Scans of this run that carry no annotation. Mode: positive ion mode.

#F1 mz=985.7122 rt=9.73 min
963.728 ... 999
985.712 ... 991
980.763 ... 293
655.490 ... 141
916.738 ... 129
291.232 ... 88
916.792 ... 87
881.749 ... 31

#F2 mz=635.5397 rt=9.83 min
429.372 ... 999
383.334 ... 222
165.090 ... 211
635.542 ... 76
205.123 ... 57
191.106 ... 48
401.333 ... 46
163.112 ... 43
175.111 ... 42
369.355 ... 36
149.097 ... 30

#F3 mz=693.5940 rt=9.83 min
429.371 ... 999
693.594 ... 870
383.329 ... 283
59.063 ... 240
635.539 ... 194
369.354 ... 166
205.121 ... 77
165.089 ... 77
219.129 ... 53
249.184 ... 47
676.661 ... 47
635.424 ... 45
635.651 ... 45
219.141 ... 44
429.422 ... 37
365.324 ... 34
191.103 ... 33
676.575 ... 31
635.243 ... 30

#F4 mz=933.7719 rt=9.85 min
918.753 ... 999
597.487 ... 292
933.765 ... 165
623.503 ... 106
621.485 ... 105
901.728 ... 88
599.502 ... 67
619.530 ... 55
573.487 ... 49
337.274 ... 41
603.536 ... 31

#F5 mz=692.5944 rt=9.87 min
689.581 ... 999
692.590 ... 256
321.240 ... 128
689.518 ... 95
675.566 ... 70
279.100 ... 59
195.052 ... 57
689.630 ... 47
191.178 ... 41
205.194 ... 39
455.353 ... 39
247.238 ... 35
163.147 ... 35
219.058 ... 33
279.151 ... 30

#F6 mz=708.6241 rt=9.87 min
689.583 ... 999
369.350 ... 782
708.628 ... 722
692.604 ... 442
673.594 ... 154
370.348 ... 130
371.358 ... 106
149.135 ... 101
321.243 ... 99
675.564 ... 96
279.087 ... 92
692.503 ... 81
469.384 ... 80
247.238 ... 77
161.131 ... 74
370.364 ... 71
692.737 ... 48
689.513 ... 48
285.259 ... 41
191.183 ... 38
415.322 ... 37
337.266 ... 34

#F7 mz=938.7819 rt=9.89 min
938.785 ... 999
899.709 ... 814
577.519 ... 165
912.775 ... 146
575.507 ... 83
873.697 ... 70
601.519 ... 60
921.755 ... 44
88.112 ... 43
903.740 ... 29

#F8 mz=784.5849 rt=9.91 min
782.567 ... 999
784.584 ... 632
184.073 ... 359
369.352 ... 159
682.614 ... 59
782.060 ... 43
782.699 ... 42
367.333 ... 36

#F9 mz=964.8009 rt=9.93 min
923.711 ... 999
964.808 ... 771
959.777 ... 244
88.112 ... 69
909.767 ... 37
603.529 ... 33

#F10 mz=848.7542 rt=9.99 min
848.746 ... 999
808.583 ... 732
184.073 ... 155
780.710 ... 121
550.484 ... 107
549.485 ... 91
575.494 ... 82
808.716 ... 74
576.497 ... 66
780.548 ... 54
808.744 ... 53
577.507 ... 46
535.483 ... 43
625.515 ... 40
551.488 ... 40
548.469 ... 37
509.453 ... 29
481.425 ... 28
563.511 ... 27
597.490 ... 25
576.531 ... 25
603.526 ... 24

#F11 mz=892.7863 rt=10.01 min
875.712 ... 999
882.754 ... 451
892.789 ... 85
585.493 ... 75
587.504 ... 72
865.724 ... 68
597.484 ... 53
599.504 ... 50
577.517 ... 36
573.489 ... 34
561.488 ... 34

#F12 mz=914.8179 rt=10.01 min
914.811 ... 999
892.688 ... 288
603.537 ... 206
875.711 ... 190
88.113 ... 175
882.753 ... 90
897.755 ... 42
577.520 ... 37
601.518 ... 35
615.499 ... 15
865.721 ... 10
587.503 ... 10
599.501 ... 10
605.541 ... 10
579.528 ... 9
627.546 ... 9
857.702 ... 9
597.487 ... 9

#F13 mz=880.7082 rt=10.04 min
806.724 ... 999
197.081 ... 796
806.572 ... 601
863.693 ... 537
535.474 ... 241
547.471 ... 236
561.490 ... 194
509.460 ... 171
862.800 ... 128
521.453 ... 105
507.441 ... 91
533.454 ... 87
184.073 ... 86
576.571 ... 84
845.683 ... 80
575.504 ... 73
237.112 ... 69
600.508 ... 64
549.489 ... 62
149.131 ... 62
599.500 ... 53
263.127 ... 41

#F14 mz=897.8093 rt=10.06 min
600.507 ... 999
599.504 ... 818
880.747 ... 781
602.521 ... 85
598.492 ... 71
862.738 ... 59
601.522 ... 52
263.238 ... 43
894.897 ... 41
597.489 ... 37
337.275 ... 31

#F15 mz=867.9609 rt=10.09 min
832.737 ... 999
561.485 ... 263
535.471 ... 210
573.487 ... 144
547.471 ... 122
533.458 ... 104
832.582 ... 90
587.502 ... 90
575.508 ... 78
563.797 ... 71
601.519 ... 59
559.472 ... 56
564.802 ... 51
611.877 ... 47
577.520 ... 44
603.531 ... 42
815.705 ... 41
549.486 ... 31

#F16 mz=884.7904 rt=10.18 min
587.504 ... 999
599.504 ... 615
858.754 ... 446
867.743 ... 377
585.487 ... 298
601.519 ... 239
561.487 ... 159
589.519 ... 152
573.490 ... 59
613.518 ... 59
580.827 ... 47
841.725 ... 45
575.503 ... 45
563.502 ... 43
866.839 ... 34
559.471 ... 33
849.739 ... 31

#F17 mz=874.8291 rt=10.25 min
576.506 ... 999
577.510 ... 986
575.499 ... 772
601.512 ... 706
857.751 ... 687
603.527 ... 598
602.523 ... 516
600.508 ... 506
574.492 ... 484
573.489 ... 139
599.505 ... 129
839.740 ... 69
871.974 ... 60
578.522 ... 41
579.525 ... 39
263.237 ... 37
264.241 ... 32

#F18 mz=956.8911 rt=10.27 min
942.848 ... 999
102.129 ... 779
939.769 ... 113

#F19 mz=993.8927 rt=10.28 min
956.862 ... 999
88.113 ... 226
939.762 ... 43

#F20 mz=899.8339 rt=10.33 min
602.521 ... 999
600.506 ... 931
882.760 ... 924
601.518 ... 677
599.503 ... 608
604.537 ... 453
603.536 ... 259
576.507 ... 251
626.523 ... 165
575.504 ... 145
864.750 ... 118
628.539 ... 100
339.290 ... 73
625.519 ... 72
896.904 ... 70
261.221 ... 44
627.535 ... 43
340.293 ... 42
263.237 ... 40
550.491 ... 40
578.522 ... 39

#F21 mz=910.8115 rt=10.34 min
903.742 ... 999
589.519 ... 105
563.501 ... 36
893.762 ... 32
603.536 ... 32

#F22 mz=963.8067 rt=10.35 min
601.518 ... 999
603.534 ... 635
649.517 ... 618
963.814 ... 561
948.802 ... 380
627.534 ... 250
651.535 ... 248
625.517 ... 211
931.774 ... 145
339.290 ... 121
59.063 ... 36
265.252 ... 35
313.253 ... 34

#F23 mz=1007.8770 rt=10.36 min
982.879 ... 999
968.864 ... 403
1007.885 ... 267
982.787 ... 130
102.129 ... 46
982.708 ... 36

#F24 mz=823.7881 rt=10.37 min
550.491 ... 999
549.487 ... 816
578.522 ... 580
524.475 ... 486
523.471 ... 449
577.518 ... 407
552.506 ... 192
551.503 ... 148

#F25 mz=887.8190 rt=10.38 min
589.517 ... 999
587.503 ... 787
590.522 ... 698
601.517 ... 629
588.508 ... 513
602.522 ... 463
870.762 ... 275
599.499 ... 273
600.506 ... 196
869.758 ... 155
603.534 ... 81
869.845 ... 76
575.500 ... 65
604.534 ... 64
613.518 ... 53
615.532 ... 53
591.530 ... 49
614.519 ... 46
576.503 ... 41
616.538 ... 39
852.749 ... 37

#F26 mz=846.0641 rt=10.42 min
547.478 ... 999
575.499 ... 687
758.560 ... 541
184.070 ... 381
573.482 ... 323
549.479 ... 211
601.507 ... 165
551.514 ... 158
828.740 ... 129
601.523 ... 96
365.139 ... 43

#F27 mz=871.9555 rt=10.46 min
857.757 ... 999
601.516 ... 288
575.502 ... 202
369.351 ... 199
688.598 ... 94
839.750 ... 88
367.333 ... 65
577.517 ... 62
603.533 ... 40
545.486 ... 35

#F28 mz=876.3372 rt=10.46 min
576.506 ... 999
602.522 ... 869
578.521 ... 711
577.512 ... 693
603.527 ... 475
575.503 ... 465
601.519 ... 314
579.525 ... 305
604.538 ... 230
605.541 ... 102
859.765 ... 101
858.762 ... 82

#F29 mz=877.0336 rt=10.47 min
577.510 ... 999
576.506 ... 876
603.525 ... 846
602.522 ... 719
578.522 ... 630
579.525 ... 605
575.503 ... 285
605.541 ... 223
859.766 ... 211
604.538 ... 203
601.519 ... 187
873.977 ... 41
841.753 ... 30

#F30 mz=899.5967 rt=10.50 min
369.352 ... 999
601.520 ... 138
603.538 ... 62
578.523 ... 57
161.132 ... 54
147.117 ... 46
552.510 ... 42
243.210 ... 42
259.242 ... 41
577.520 ... 40
626.522 ... 36
287.272 ... 35
175.148 ... 34
203.179 ... 32
882.762 ... 32

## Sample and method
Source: Mus musculus
Time: 10 months
Treatment: maternal Western high-fat diet, no BPA
Material: plasma
Project: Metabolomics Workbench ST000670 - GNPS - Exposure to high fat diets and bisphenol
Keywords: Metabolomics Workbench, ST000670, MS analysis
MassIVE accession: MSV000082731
